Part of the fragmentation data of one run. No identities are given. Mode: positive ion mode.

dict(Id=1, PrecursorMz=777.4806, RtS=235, ions=[(217.1547,4),(219.1740,27),(223.0636,18),(285.0080,15),(297.0812,9),(299.0634,23),(355.0715,76),(359.0307,21),(371.1013,100),(373.0853,12),(402.3227,4),(407.2839,6),(429.0884,14),(445.1193,28),(524.2685,7),(592.2639,5),(592.4988,9),(593.1469,6),(593.1742,4),(611.1603,6),(614.4581,7),(621.4174,21),(628.1973,72),(648.3276,14),(650.4313,7),(650.4590,5),(650.4871,8),(777.4918,44)])

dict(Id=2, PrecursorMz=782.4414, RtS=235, ions=[(179.1046,8),(217.1590,8),(219.1748,45),(223.0627,8),(285.0047,8),(299.0566,7),(355.0702,46),(359.0296,16),(371.1025,86),(373.0815,10),(413.2666,8),(429.0875,11),(445.1167,28),(524.2827,7),(592.2852,7),(592.4872,9),(592.5146,17),(593.1550,12),(614.4492,7),(621.4138,13),(621.4411,12),(628.1987,41),(648.3280,30),(650.4208,7),(650.4923,8),(777.4927,100),(777.5656,13),(777.6068,9)])

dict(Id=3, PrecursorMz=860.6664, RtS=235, ions=[(133.0862,5),(219.1693,15),(355.0675,24),(371.1039,31),(373.0873,5),(392.3135,5),(413.2559,5),(429.0829,10),(445.1170,8),(592.4771,5),(592.5050,8),(621.4323,6),(628.1944,24),(628.2224,7),(648.3250,9),(650.4912,6),(764.5179,5),(777.4324,7),(777.4957,46),(777.5282,10),(777.5775,8),(777.6019,5),(782.4285,94),(782.5480,20),(782.5819,12),(782.6961,7),(843.6327,10),(860.6652,100)])

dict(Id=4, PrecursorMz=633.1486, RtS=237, ions=[(175.0144,3),(199.0742,5),(243.1188,2),(299.1629,10),(301.0564,2),(312.3243,100),(317.1122,3),(359.0717,3),(373.0979,2),(374.1001,5),(376.1101,2),(381.3106,3),(381.3388,5),(399.1484,3),(399.2065,4),(399.2517,32),(399.3189,49),(399.3795,2),(399.4327,5),(456.3347,3),(616.4744,3),(633.1526,82)])

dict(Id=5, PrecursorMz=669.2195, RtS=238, ions=[(59.0625,14),(219.1736,62),(279.0942,3),(299.1614,3),(312.3255,37),(374.1021,4),(375.0972,4),(381.3167,3),(391.2982,2),(399.2532,11),(399.2897,3),(399.3160,14),(399.3592,3),(413.2545,2),(456.3329,4),(582.4717,3),(596.3596,9),(616.4973,3),(633.1516,100),(633.2620,4),(633.2945,3),(633.3161,5),(633.3671,9),(633.4367,46),(633.5039,8),(652.4646,3),(652.5234,3),(669.2224,32)])

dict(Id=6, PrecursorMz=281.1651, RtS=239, ions=[(121.0300,6),(122.0326,5),(123.0357,3),(149.0226,54),(150.0267,77),(151.0270,100),(205.0806,2),(206.0875,6),(207.0918,13),(221.1357,4)])

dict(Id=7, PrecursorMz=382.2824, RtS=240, ions=[(256.2620,3),(303.3031,6),(321.3175,11),(338.2170,7),(338.3407,100)])

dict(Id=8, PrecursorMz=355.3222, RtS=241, ions=[(57.0716,2),(121.0993,2),(128.1060,2),(135.1164,4),(149.0223,4),(149.1326,3),(163.1479,3),(268.2621,2),(271.1936,2),(279.1694,3),(289.2033,9),(303.3023,4),(307.2115,7),(321.3151,12),(324.2073,9),(324.2332,12),(324.3251,91),(338.2191,3),(338.3418,100)])

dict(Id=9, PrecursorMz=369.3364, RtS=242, ions=[(59.0621,3),(88.1108,2),(289.2076,3),(301.1472,2),(303.3100,2),(307.2182,5),(321.3166,11),(323.2822,2),(324.2166,5),(324.2508,2),(324.3251,41),(337.3286,2),(338.2299,4),(338.3416,100),(352.2414,5),(355.1097,8),(355.1672,3),(355.2200,6),(355.2504,5),(355.2843,6),(355.3185,6),(355.3415,2),(355.3761,3)])

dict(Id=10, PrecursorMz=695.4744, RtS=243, ions=[(219.1735,26),(478.3875,100),(580.5374,25),(678.4491,8),(695.4791,19)])

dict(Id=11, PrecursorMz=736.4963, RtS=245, ions=[(167.0344,6),(184.0716,7),(219.1749,20),(256.2646,9),(264.2704,27),(265.2691,8),(274.0919,63),(275.0972,11),(292.1023,35),(303.2898,9),(309.2229,9),(326.3403,100),(405.3649,9),(423.3862,7),(440.2896,31),(440.3237,14),(440.3528,8),(502.4943,8),(520.5124,30),(521.5145,38),(682.5563,11),(683.5615,11),(706.4557,8),(723.3893,21),(723.4245,34),(723.4894,50),(723.5425,9),(736.4924,23)])

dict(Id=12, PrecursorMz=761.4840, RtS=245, ions=[(179.1060,4),(219.1742,75),(688.3954,3),(744.4590,10),(761.4857,100)])

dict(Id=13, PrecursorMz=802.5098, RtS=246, ions=[(59.0625,7),(179.1059,1),(219.1739,28),(688.3959,2),(744.4583,5),(761.4843,51),(802.5118,100)])

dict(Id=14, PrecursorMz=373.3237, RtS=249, ions=[(129.0551,7),(130.0604,3),(133.0654,4),(147.0644,29),(241.1802,23),(259.1891,45),(356.3056,2),(357.3187,2),(371.1994,11),(371.2596,3),(371.3164,100),(371.3855,3),(373.3230,12)])

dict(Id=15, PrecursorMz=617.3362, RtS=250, ions=[(203.1286,10),(239.2409,7),(245.0006,14),(259.1491,15),(259.1888,13),(313.2697,28),(355.1063,13),(371.1985,6),(371.3147,46),(373.2228,29),(373.3219,18),(441.3133,7),(441.3722,10),(451.1649,12),(458.3354,9),(458.3557,7),(458.3744,7),(458.4165,20),(458.4354,11),(497.3838,100),(507.2310,8),(515.4025,12),(532.2159,9),(532.2553,13),(532.3622,37),(532.3924,7),(532.4211,26),(532.4410,12)])

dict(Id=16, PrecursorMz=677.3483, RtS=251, ions=[(59.0627,25),(244.9967,10),(313.2782,11),(355.1060,11),(371.3181,12),(373.2268,6),(373.3313,4),(451.1650,17),(458.3367,7),(458.4214,20),(497.3839,37),(507.2277,8),(532.3615,13),(532.3947,6),(532.4299,23),(561.2758,5),(579.5469,5),(617.1631,6),(617.1837,6),(617.2741,7),(617.3141,7),(617.3391,14),(617.3857,9),(617.4359,4),(617.4692,25),(617.5040,6),(617.5236,6),(677.3470,100)])

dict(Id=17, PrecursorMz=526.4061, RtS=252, ions=[(133.0639,5),(147.0649,6),(177.0905,35),(241.1794,10),(259.1917,22),(301.1409,40),(311.2913,2),(327.1805,9),(353.3411,3),(371.3155,100),(388.2404,3),(388.3354,10),(491.4445,3),(526.4097,44)])

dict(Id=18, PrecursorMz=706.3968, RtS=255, ions=[(88.1132,9),(325.3136,10),(351.3293,2),(383.3522,6),(400.2505,6),(400.3791,100),(706.4023,51)])

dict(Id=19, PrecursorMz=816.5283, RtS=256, ions=[(184.0705,4),(219.1777,2),(316.1872,2),(325.3085,2),(383.3585,3),(400.3180,3),(400.3802,43),(706.3981,100),(706.5022,36),(799.6227,4),(816.5352,54)])

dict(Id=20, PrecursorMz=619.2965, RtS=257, ions=[(156.1381,3),(174.1481,14),(297.2780,14),(413.3683,3),(430.2448,6),(430.3897,100),(589.2800,4),(619.2925,26)])

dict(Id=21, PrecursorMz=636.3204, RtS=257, ions=[(59.0628,6),(174.1483,3),(297.2817,6),(430.2438,4),(430.3856,70),(563.2321,4),(589.2860,11),(619.2918,100),(619.4330,8),(636.3206,5)])

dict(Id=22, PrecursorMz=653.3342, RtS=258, ions=[(59.0629,3),(184.0723,46),(353.1939,2),(391.1022,5),(430.2423,3),(430.3920,22),(447.1669,10),(589.2758,9),(619.2914,83),(619.4415,7),(636.3286,9),(636.4442,42),(636.5081,3),(647.3820,4),(647.4450,10),(647.5103,100),(653.3386,100)])

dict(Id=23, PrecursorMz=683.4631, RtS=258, ions=[(119.0853,3),(133.0656,3),(184.0708,7),(391.1138,2),(430.3837,9),(447.1684,15),(563.2347,2),(589.2599,2),(589.2918,4),(619.2941,37),(636.4446,18),(647.4176,5),(647.5123,48),(653.3412,100),(653.5184,3),(666.3533,4),(683.4598,16)])

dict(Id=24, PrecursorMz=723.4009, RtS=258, ions=[(59.0626,13),(133.0655,3),(184.0727,4),(219.1762,4),(238.1652,2),(391.0981,3),(413.2791,2),(430.3843,6),(447.1665,12),(608.5831,2),(619.2927,38),(619.4235,3),(636.3176,4),(636.4401,16),(647.3675,3),(647.4330,4),(647.5137,43),(653.3380,99),(653.4677,3),(653.5228,3),(653.5582,3),(666.3535,11),(683.3289,4),(683.3823,6),(683.4687,49),(683.5763,5),(706.4890,2),(723.4000,100)])

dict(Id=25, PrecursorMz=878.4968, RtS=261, ions=[(577.3900,16),(594.4425,22),(693.4857,89),(878.4969,100)])

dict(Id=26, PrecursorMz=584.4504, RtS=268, ions=[(133.0644,3),(133.0851,3),(174.1487,4),(177.0908,46),(203.1301,2),(311.2965,17),(371.2046,7),(377.3452,3),(409.3700,2),(427.3773,16),(441.3191,6),(444.2540,2),(444.3253,5),(444.3489,3),(444.4042,100),(566.4821,4),(567.4635,4),(567.4922,2)])

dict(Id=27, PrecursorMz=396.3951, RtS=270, ions=[(59.0624,50),(101.0598,4),(118.1248,2),(163.0742,19),(301.1397,4),(303.3057,5),(321.3158,10),(338.3435,65),(341.0966,2),(343.1517,3),(350.3421,14),(360.2168,4),(360.3245,100),(396.3974,12)])

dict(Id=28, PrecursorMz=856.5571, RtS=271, ions=[(184.0726,7),(671.4942,6),(679.3626,100),(679.5206,2),(774.5085,35),(774.6126,3),(856.5454,38)])

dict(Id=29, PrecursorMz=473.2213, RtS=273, ions=[(147.0199,10),(147.1163,3),(165.0304,6),(210.9911,3),(229.0023,5),(305.0338,5),(361.0965,11),(361.1902,3),(417.1585,100),(451.3762,15),(473.2214,53)])

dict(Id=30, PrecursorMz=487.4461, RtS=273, ions=[(59.0621,3),(147.0203,11),(147.1154,7),(159.0197,2),(165.0305,11),(210.9925,4),(225.0633,2),(229.0027,6),(305.0330,6),(305.1297,2),(361.0955,11),(361.1951,4),(417.1589,100),(473.2217,35)])

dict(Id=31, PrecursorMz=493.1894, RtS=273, ions=[(102.1283,3),(147.0197,4),(147.1160,3),(159.0180,3),(159.0803,6),(165.0307,6),(210.9903,2),(223.0509,20),(229.0040,4),(241.0601,8),(279.1135,3),(287.0221,3),(305.0346,6),(305.1296,2),(361.0944,10),(361.1887,3),(417.1581,100),(417.2535,2),(437.1242,3),(451.3781,2),(473.2210,34),(473.3211,3),(487.4480,4),(493.1890,79)])

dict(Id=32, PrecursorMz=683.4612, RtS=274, ions=[(59.0628,11),(119.0861,2),(385.2949,1),(417.1602,2),(473.2171,1),(491.3388,2),(493.1931,4),(505.3556,2),(605.3137,28),(623.3123,2),(625.4084,38),(626.4133,35),(642.4385,16),(643.2911,59),(643.4426,12),(643.4995,2),(661.3025,2),(683.4632,100)])

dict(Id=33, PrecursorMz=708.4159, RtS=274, ions=[(88.1129,19),(184.0721,3),(605.3170,12),(623.3242,2),(625.4109,19),(626.4125,16),(642.4379,9),(643.2910,35),(643.4349,6),(683.4650,86),(708.4172,100)])

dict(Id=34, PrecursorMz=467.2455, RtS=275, ions=[(228.9987,7),(279.1185,2),(281.0694,2),(361.1011,3),(417.1583,100),(427.2510,35),(467.2430,22)])

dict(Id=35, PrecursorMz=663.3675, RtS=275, ions=[(223.0508,5),(271.2063,2),(279.1149,4),(335.1759,3),(453.1200,9),(509.1854,26),(565.2459,16),(621.3108,100),(638.3383,12),(663.3653,8)])

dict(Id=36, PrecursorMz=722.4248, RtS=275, ions=[(101.1079,2),(102.1281,22),(335.1777,2),(453.1215,6),(509.1841,18),(565.2440,11),(621.3101,100),(638.3340,10),(643.2894,87),(663.3682,16),(663.4530,2),(684.4692,40),(722.4240,80)])

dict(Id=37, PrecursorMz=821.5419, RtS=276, ions=[(219.1716,3),(350.1741,4),(453.1235,3),(509.1837,13),(565.2492,9),(568.3314,4),(621.3106,80),(638.3333,9),(643.2950,50),(663.3511,5),(663.3745,5),(663.4285,3),(684.4703,26),(684.5425,3),(722.4250,100),(722.5086,4),(786.5030,7),(821.5392,19)])

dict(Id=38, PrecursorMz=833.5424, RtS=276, ions=[(163.1135,4),(184.0736,4),(219.1719,15),(350.1744,12),(417.1567,8),(498.2216,2),(509.1833,12),(565.2458,10),(568.3289,5),(592.2602,12),(621.3073,90),(638.3405,8),(643.2881,60),(648.3231,9),(663.3597,8),(663.3882,4),(684.1985,3),(684.4694,37),(704.3962,7),(722.3502,3),(722.4296,100),(722.5079,7),(722.5577,3),(786.5091,15),(821.4118,2),(821.5411,49),(821.6212,5),(833.5322,87)])

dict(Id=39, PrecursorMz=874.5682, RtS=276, ions=[(59.0621,4),(219.1740,12),(417.1580,6),(498.2219,3),(509.1852,8),(565.2310,4),(565.2514,3),(568.3417,6),(592.2648,24),(621.3105,58),(638.3370,4),(643.2913,50),(648.3088,4),(648.3289,7),(663.3663,11),(663.3981,4),(684.4670,23),(686.3815,3),(704.3904,10),(722.4280,80),(722.5582,8),(786.5090,4),(821.4877,5),(821.5393,17),(821.5930,6),(833.5457,100),(833.6320,4),(874.5720,57)])

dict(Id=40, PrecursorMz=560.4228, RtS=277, ions=[(88.1135,7),(149.0237,5),(197.1343,3),(213.1646,5),(215.1420,14),(223.0550,15),(241.0640,7),(243.1715,8),(271.2052,24),(279.1148,27),(293.1815,13),(305.0342,13),(335.1762,49),(343.0869,3),(353.1805,5),(361.0980,49),(415.8443,4),(417.1591,100),(419.1624,17),(419.3132,43),(419.3395,11),(477.2277,11),(477.3738,6),(525.4210,6),(531.3671,21),(531.4102,4),(531.4400,3),(560.4203,9)])

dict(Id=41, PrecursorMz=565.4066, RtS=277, ions=[(129.0538,2),(159.0811,3),(213.1631,2),(215.1429,7),(223.0520,32),(241.0615,5),(243.1710,3),(271.2056,12),(279.1126,24),(297.1250,3),(305.0329,5),(335.1769,24),(361.0925,12),(377.0944,2),(397.0589,6),(413.3254,7),(417.1572,30),(419.3134,12),(431.3327,6),(453.1231,22),(509.1841,100),(560.4233,6)])

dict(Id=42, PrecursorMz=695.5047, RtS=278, ions=[(74.0988,2),(131.0859,1),(215.1460,1),(223.0523,7),(241.0638,1),(271.2050,1),(279.1165,4),(297.1244,1),(335.1762,3),(361.0990,1),(397.0576,2),(413.3224,1),(417.1597,3),(419.3155,1),(431.3349,1),(453.1217,7),(509.1835,24),(565.2468,35),(580.5336,4),(695.5018,100)])

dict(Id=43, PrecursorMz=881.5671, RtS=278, ions=[(385.2743,9),(386.2777,8),(398.2692,5),(399.2734,5),(553.2750,2),(571.2852,2),(694.2894,5),(695.5012,54),(696.5042,100),(697.6125,7),(698.0295,9),(698.2401,9),(698.4344,8),(698.6316,7),(878.7061,4)])

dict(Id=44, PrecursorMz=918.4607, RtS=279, ions=[(385.2754,3),(386.2759,3),(503.1869,10),(622.3087,5),(623.3151,5),(639.3407,2),(640.3403,3),(695.5009,14),(696.5059,100),(831.4286,4),(918.4602,22)])

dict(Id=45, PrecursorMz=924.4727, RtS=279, ions=[(503.1848,52),(521.1987,2),(621.3077,6),(622.3137,13),(623.3146,15),(638.3368,2),(639.3397,5),(640.3461,6),(647.5020,6),(695.4962,8),(696.5032,94),(733.4637,2),(831.4270,15),(837.4435,7),(918.4578,100),(924.4661,31)])

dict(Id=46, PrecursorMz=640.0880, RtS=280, ions=[(223.0529,5),(224.0561,4),(271.2070,3),(272.2102,4),(273.2135,3),(279.1158,5),(280.1192,5),(281.1220,3),(335.1789,4),(336.1819,7),(337.1851,6),(453.1227,3),(454.1273,9),(455.1295,10),(509.1857,5),(510.1891,25),(511.1916,36),(566.2520,14),(567.2543,40),(621.3329,3),(622.3146,18),(623.3167,100),(624.9514,3)])

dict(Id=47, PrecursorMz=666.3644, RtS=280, ions=[(223.0522,14),(224.0548,12),(225.0571,5),(271.2071,5),(272.2083,5),(273.2135,4),(279.1149,10),(280.1190,10),(281.1202,6),(335.1770,5),(336.1820,6),(337.1840,5),(398.0631,5),(399.0678,4),(434.1519,4),(435.1570,4),(453.1264,9),(454.1279,24),(455.1301,30),(509.1847,12),(510.1896,50),(511.1930,90),(565.2484,4),(566.2537,9),(567.2548,36),(621.3130,31),(623.3177,100),(666.3702,71)])

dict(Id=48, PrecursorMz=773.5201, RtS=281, ions=[(153.1382,3),(191.1432,5),(219.1735,19),(579.5303,45),(621.3174,5),(679.3612,47),(691.3697,6),(694.3995,100),(694.5417,6),(756.4993,2),(773.5251,14)])

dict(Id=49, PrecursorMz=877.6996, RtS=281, ions=[(153.1401,2),(191.1426,6),(219.1742,30),(579.5330,33),(621.3142,8),(622.3104,6),(679.3660,36),(691.3651,7),(693.4822,4),(694.4019,100),(694.5409,6),(756.4944,4),(773.4417,2),(773.5294,30),(773.6234,2)])

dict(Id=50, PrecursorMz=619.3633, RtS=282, ions=[(223.0520,28),(241.0625,5),(279.1136,4),(297.1236,3),(397.0606,6),(453.1216,24),(509.1859,100)])

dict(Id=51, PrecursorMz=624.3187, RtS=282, ions=[(216.1478,1),(223.0510,7),(224.0558,2),(225.0575,1),(241.0643,1),(271.2058,1),(272.2109,1),(273.2127,1),(279.1155,2),(280.1185,2),(281.1214,2),(282.1286,1),(335.1771,1),(336.1807,2),(337.1855,2),(338.1889,1),(397.0626,2),(453.1218,6),(454.1213,1),(455.1316,3),(456.1311,3),(509.1857,29),(510.1895,2),(511.1904,9),(512.1945,15),(567.2570,4),(568.2583,13),(624.3198,100)])

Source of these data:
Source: Mus musculus
Method: QTOF positive mode
Time: 1 year old
Sex: female
Material: retinal tissue
Title: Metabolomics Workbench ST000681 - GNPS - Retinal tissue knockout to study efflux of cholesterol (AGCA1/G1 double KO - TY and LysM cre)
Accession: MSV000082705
